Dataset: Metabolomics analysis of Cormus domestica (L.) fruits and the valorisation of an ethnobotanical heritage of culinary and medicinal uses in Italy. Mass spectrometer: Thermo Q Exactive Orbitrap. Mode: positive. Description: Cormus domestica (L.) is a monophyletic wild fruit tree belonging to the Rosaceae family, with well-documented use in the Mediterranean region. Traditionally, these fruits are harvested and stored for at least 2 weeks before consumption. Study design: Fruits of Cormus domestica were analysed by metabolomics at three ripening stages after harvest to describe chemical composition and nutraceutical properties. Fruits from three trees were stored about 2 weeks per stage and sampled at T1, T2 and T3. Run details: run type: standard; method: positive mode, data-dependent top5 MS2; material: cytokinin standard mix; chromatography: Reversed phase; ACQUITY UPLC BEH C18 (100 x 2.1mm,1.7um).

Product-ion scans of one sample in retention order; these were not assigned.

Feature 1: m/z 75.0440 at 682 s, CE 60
74.9879;8
75.0442;999
75.0998;340

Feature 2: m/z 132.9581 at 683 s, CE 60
56.9424;26
59.9304;23
68.9822;348
86.9928;811
91.0241;54
101.0085;56
105.0034;999
109.0348;26
119.0191;339
123.0140;170

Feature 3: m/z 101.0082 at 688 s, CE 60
59.0493;999
69.0699;312

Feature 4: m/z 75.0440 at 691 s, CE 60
74.9879;9
75.0442;999
75.0998;377

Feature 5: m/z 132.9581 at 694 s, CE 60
56.9423;24
68.9822;351
86.9928;842
91.0240;55
101.0085;57
105.0034;999
109.0347;22
119.0191;345
123.0140;146

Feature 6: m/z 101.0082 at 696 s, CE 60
59.0493;999
69.0699;298

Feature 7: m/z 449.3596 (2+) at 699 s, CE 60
90.9767;147
91.4594;16
136.0154;23
151.0397;15
158.9646;48
179.0348;15
207.0289;167
309.2044;48
337.2363;31
449.3604;999

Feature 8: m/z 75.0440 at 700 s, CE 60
74.9878;9
75.0441;999
75.0998;390

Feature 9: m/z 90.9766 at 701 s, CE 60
55.4083;222
57.5773;206
58.5900;225
59.0492;320
60.1872;241
62.9818;999
75.2222;241
76.3824;290

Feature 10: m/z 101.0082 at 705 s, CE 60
59.0493;999
69.0699;318

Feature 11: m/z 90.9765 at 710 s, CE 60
62.9818;999
90.9764;292

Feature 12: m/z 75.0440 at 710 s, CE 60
74.9881;6
75.0442;999
75.0998;400

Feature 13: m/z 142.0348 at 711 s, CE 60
56.9424;83
68.9822;206
82.0137;95
86.9928;601
100.0244;536
105.0034;999
118.0350;293
119.0191;151
123.0141;234
128.0193;519

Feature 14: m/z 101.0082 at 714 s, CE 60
59.0493;999
69.0699;296

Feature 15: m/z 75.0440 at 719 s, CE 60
74.9879;7
75.0442;999
75.0998;344

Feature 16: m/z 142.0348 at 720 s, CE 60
56.9424;97
68.9821;201
82.0138;89
86.9928;632
100.0244;480
105.0034;999
118.0351;242
119.0189;144
123.0140;205
128.0194;525

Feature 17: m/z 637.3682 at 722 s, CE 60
90.9767;287
345.1310;111
457.2565;450
569.3820;999

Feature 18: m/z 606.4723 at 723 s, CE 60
60.0810;999

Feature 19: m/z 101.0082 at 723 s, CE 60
59.0493;999
69.0699;303

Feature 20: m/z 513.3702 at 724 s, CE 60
66.8841;999
101.4809;919
149.1438;800
180.2390;853
345.0007;739

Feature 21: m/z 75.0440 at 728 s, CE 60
74.9878;10
75.0442;999
75.0998;478

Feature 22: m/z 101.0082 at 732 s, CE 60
59.0493;999
69.0699;318

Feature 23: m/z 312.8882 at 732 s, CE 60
90.9767;999
91.0541;84

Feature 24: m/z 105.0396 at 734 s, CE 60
55.0545;432
73.0649;999
95.0492;180

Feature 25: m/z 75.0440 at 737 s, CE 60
74.9878;9
75.0441;999
75.0998;463

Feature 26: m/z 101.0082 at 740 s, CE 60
59.0493;999
69.0699;301

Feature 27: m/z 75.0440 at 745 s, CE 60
74.9879;10
75.0442;999
75.0998;425

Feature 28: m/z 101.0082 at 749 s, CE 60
59.0493;999
69.0699;307

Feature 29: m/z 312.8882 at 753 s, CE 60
90.9767;999
91.0544;79

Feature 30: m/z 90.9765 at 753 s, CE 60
62.9817;999
65.0389;255
